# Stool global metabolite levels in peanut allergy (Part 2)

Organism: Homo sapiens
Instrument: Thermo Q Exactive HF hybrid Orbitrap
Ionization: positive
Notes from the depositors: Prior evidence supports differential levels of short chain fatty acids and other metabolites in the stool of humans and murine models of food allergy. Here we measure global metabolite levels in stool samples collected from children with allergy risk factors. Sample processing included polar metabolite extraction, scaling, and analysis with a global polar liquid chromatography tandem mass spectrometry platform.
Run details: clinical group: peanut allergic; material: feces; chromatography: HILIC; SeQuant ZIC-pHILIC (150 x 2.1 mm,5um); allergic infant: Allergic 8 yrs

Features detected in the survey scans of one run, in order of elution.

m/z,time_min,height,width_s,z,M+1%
288.1203,11.72,2.3e5,16,-,-
280.1037,11.72,2.1e5,12,-,-
161.0922,11.72,2.0e5,11,-,-
190.1077,11.72,1.8e5,26,-,-
81.0535,11.72,1.6e5,12,-,-
317.0831,11.72,1.5e5,9,-,-
371.1799,11.72,1.5e5,10,-,-
153.0899,11.72,1.5e5,7,-,-
359.1460,11.72,1.4e5,10,-,-
135.0842,11.72,1.2e5,10,-,-
150.0762,11.75,4.4e5,14,-,-
160.0970,11.75,2.5e5,19,-,-
295.1148,11.75,2.3e5,13,-,-
288.1171,11.75,2.2e5,12,-,-
147.6346,11.75,2.2e5,18,-,-
158.0814,11.75,2.1e5,12,-,-
352.1587,11.75,1.9e5,16,-,-
85.0290,11.75,1.8e5,10,-,-
176.1023,11.75,1.8e5,15,-,-
317.0953,11.75,1.8e5,6,-,-
269.1608,11.75,1.5e5,9,-,-
289.1861,11.75,1.4e5,12,-,-
308.1321,11.75,1.4e5,18,-,-
250.1636,11.77,6.9e5,16,-,-
118.1094,11.77,5.8e5,13,-,-
72.0452,11.77,2.6e5,12,-,-
148.1262,11.77,2.4e5,19,-,-
147.6665,11.77,1.9e5,7,-,-
280.1012,11.77,1.9e5,15,-,-
148.4561,11.77,1.8e5,13,-,-
157.0974,11.77,1.8e5,18,-,-
117.0663,11.77,1.6e5,10,-,-
310.1477,11.77,1.5e5,12,-,-
338.1441,11.77,1.5e5,11,-,-
90.0405,11.77,1.5e5,10,-,-
178.0709,11.77,1.5e5,15,-,-
130.0237,11.77,1.4e5,7,-,-
339.0761,11.77,1.4e5,15,-,-
155.0430,11.77,1.3e5,13,-,-
133.0976,11.77,1.1e5,15,-,-
250.1659,11.80,5.2e5,19,-,-
139.0182,11.80,4.5e5,28,-,-
265.1211,11.80,3.1e5,18,-,-
147.9949,11.80,2.2e5,19,-,-
173.0562,11.80,2.2e5,7,-,-
119.0836,11.80,2.0e5,6,-,-
101.0788,11.80,1.9e5,22,-,-
148.0846,11.80,1.7e5,13,-,-
131.0341,11.80,1.7e5,12,-,-
256.1174,11.80,1.4e5,14,-,-
365.1067,11.80,1.3e5,6,-,-
118.0627,11.82,5.1e5,9,-,-
278.1244,11.82,2.8e5,18,-,-
192.0250,11.82,2.8e5,13,-,-
150.0763,11.82,2.2e5,4,-,-
171.1133,11.82,2.0e5,18,-,-
128.0709,11.82,1.9e5,10,-,-
315.1563,11.82,1.4e5,12,-,-
424.1825,11.82,1.2e5,12,-,-
203.1132,11.82,1.2e5,29,-,-
275.1583,11.82,1.1e5,12,-,-
434.1873,11.85,5.3e5,18,-,-
104.0522,11.85,3.8e5,18,-,-
180.1595,11.85,1.7e5,12,-,-
354.2868,11.85,1.6e5,19,-,-
158.0450,11.85,1.4e5,10,-,-
322.1509,11.87,5.4e5,18,1,22
212.0544,11.87,3.4e5,17,-,-
118.0398,11.87,2.2e5,6,-,-
146.0927,11.87,1.7e5,7,-,-
329.1473,11.87,1.7e5,7,-,-
318.1761,11.87,1.3e5,9,-,-
256.0801,11.87,1.1e5,10,-,-
196.0816,11.87,1.1e5,10,-,-
147.0770,11.90,4.3e5,10,-,-
434.1914,11.90,3.3e5,23,1,37
278.1220,11.90,2.9e5,14,-,-
97.9919,11.90,2.0e5,7,-,-
117.7828,11.90,1.8e5,10,-,-
128.0710,11.90,1.6e5,17,-,-
142.0502,11.90,1.6e5,8,-,-
88.0479,11.90,1.2e5,14,-,-
166.0714,11.92,5.6e5,10,-,-
212.0562,11.92,4.4e5,15,-,-
69.0343,11.92,3.1e5,15,-,-
123.0405,11.92,2.7e5,24,-,-
162.0757,11.92,2.4e5,14,-,-
118.3913,11.92,2.0e5,10,-,-
329.1438,11.92,1.7e5,13,-,-
271.1379,11.92,1.6e5,11,-,-
203.1147,11.92,1.4e5,7,-,-
96.0815,11.92,1.1e5,7,-,-
149.0447,11.92,1.1e5,12,-,-
329.1721,11.94,5.9e5,33,1,22
118.0729,11.94,3.5e5,11,-,-
82.0657,11.94,1.9e5,7,-,-
117.8059,11.94,1.5e5,11,-,-
305.1330,11.94,1.1e5,8,-,-
118.1330,11.97,3.2e5,17,-,-
83.0498,11.97,2.8e5,14,-,-
266.1220,11.97,2.4e5,28,-,-
118.3684,11.97,1.5e5,11,-,-
105.0681,11.97,1.1e5,12,-,-
162.0766,11.99,4.8e5,19,-,-
118.0996,11.99,4.4e5,15,-,-
101.0422,11.99,2.4e5,15,-,-
162.1128,11.99,1.7e5,5,-,-
100.0585,11.99,1.6e5,15,-,-
300.1428,12.01,3.8e5,21,-,-
117.7820,12.01,2.7e5,11,-,-
118.3925,12.01,2.5e5,17,-,-
152.1287,12.01,2.1e5,5,-,-
142.0866,12.01,2.1e5,17,-,-
237.1527,12.01,1.6e5,6,-,-
329.1752,12.03,4.8e5,14,-,-
166.0717,12.03,3.5e5,6,-,-
300.1454,12.03,3.0e5,22,1,24
241.0830,12.03,2.6e5,12,-,-
165.0885,12.03,1.7e5,12,-,-
285.1429,12.03,1.3e5,17,-,-
262.1298,12.03,1.2e5,17,-,-
100.0579,12.03,1.2e5,20,-,-
139.0557,12.05,2.5e5,14,-,-
255.1348,12.07,4.5e5,13,1,15
88.0399,12.07,2.8e5,16,-,-
241.0802,12.07,2.0e5,15,-,-
180.1235,12.07,1.8e5,16,-,-
365.1074,12.07,1.6e5,11,-,-
178.0093,12.07,1.6e5,10,-,-
230.1870,12.10,8.1e5,17,1,10
230.1855,12.10,7.0e5,16,1,12
260.1229,12.10,3.2e5,14,-,-
365.1034,12.10,1.3e5,14,-,-
148.0971,12.11,8.4e5,11,-,-
118.1096,12.11,7.1e5,7,-,-
255.1328,12.11,5.1e5,14,1,13
266.1247,12.11,2.1e5,16,-,-
150.0766,12.11,1.7e5,12,-,-
250.1272,12.11,1.6e5,8,-,-
117.0664,12.11,1.5e5,18,-,-
118.0645,12.14,3.3e5,5,-,-
165.0885,12.14,3.2e5,13,-,-
260.1253,12.14,2.8e5,14,-,-
117.0666,12.14,2.4e5,13,-,-
288.1206,12.14,1.3e5,15,-,-
86.0971,12.16,3.2e5,16,-,-
156.0774,12.16,2.1e5,13,-,-
79.0437,12.16,2.0e5,14,-,-
219.0980,12.18,4.9e5,16,1,10
136.0972,12.18,1.3e5,15,-,-
276.1682,12.18,1.3e5,9,-,-
236.1140,12.20,1.9e5,16,-,-
158.0455,12.20,1.4e5,17,-,-
130.0868,12.20,1.3e5,16,-,-
268.0829,12.20,1.1e5,12,-,-
236.1117,12.22,2.0e5,12,-,-
90.0920,12.22,1.2e5,27,-,-
123.0409,12.25,2.4e5,31,-,-
175.5489,12.25,2.1e5,7,-,-
310.1477,12.25,1.5e5,19,-,-
268.0801,12.25,1.2e5,14,-,-
249.1093,12.25,1.1e5,20,-,-
276.1652,12.25,1.1e5,12,-,-
158.0929,12.25,1.1e5,15,-,-
212.1749,12.27,2.9e5,29,-,-
214.0592,12.27,2.6e5,19,-,-
164.0922,12.27,2.4e5,14,-,-
130.0505,12.27,2.3e5,7,-,-
146.9808,12.27,1.9e5,22,-,-
176.6601,12.27,1.8e5,13,-,-
133.0978,12.27,1.8e5,12,-,-
220.0677,12.27,1.6e5,17,-,-
214.0915,12.27,1.6e5,78,-,-
259.1414,12.27,1.5e5,18,-,-
166.1444,12.27,1.5e5,42,-,-
150.1129,12.27,1.3e5,14,-,-
352.2000,12.27,1.2e5,14,-,-
374.1818,12.27,1.1e5,15,-,-
70.0659,12.29,4.3e5,14,-,-
213.0989,12.29,2.5e5,34,-,-
114.0554,12.29,1.9e5,14,-,-
388.1578,12.29,1.9e5,23,-,-
74.0972,12.29,1.8e5,57,-,-
214.0830,12.29,1.7e5,12,-,-
190.1078,12.29,1.3e5,16,-,-
245.1123,12.29,1.3e5,16,-,-
214.0813,12.29,1.1e5,15,-,-
272.1729,12.29,1.1e5,22,-,-
280.1395,12.31,7.2e5,20,1,13
115.0870,12.31,1.8e5,18,-,-
220.0664,12.31,1.6e5,17,-,-
388.1621,12.31,1.5e5,20,1,20
205.0812,12.31,1.4e5,23,-,-
141.0661,12.31,1.3e5,10,-,-
200.1027,12.31,1.3e5,10,-,-
259.1388,12.31,1.1e5,21,-,-
199.0887,12.34,4.0e5,14,-,-
197.0562,12.34,3.7e5,12,1,13
212.1766,12.34,2.5e5,35,-,-
133.0975,12.34,2.4e5,18,-,-
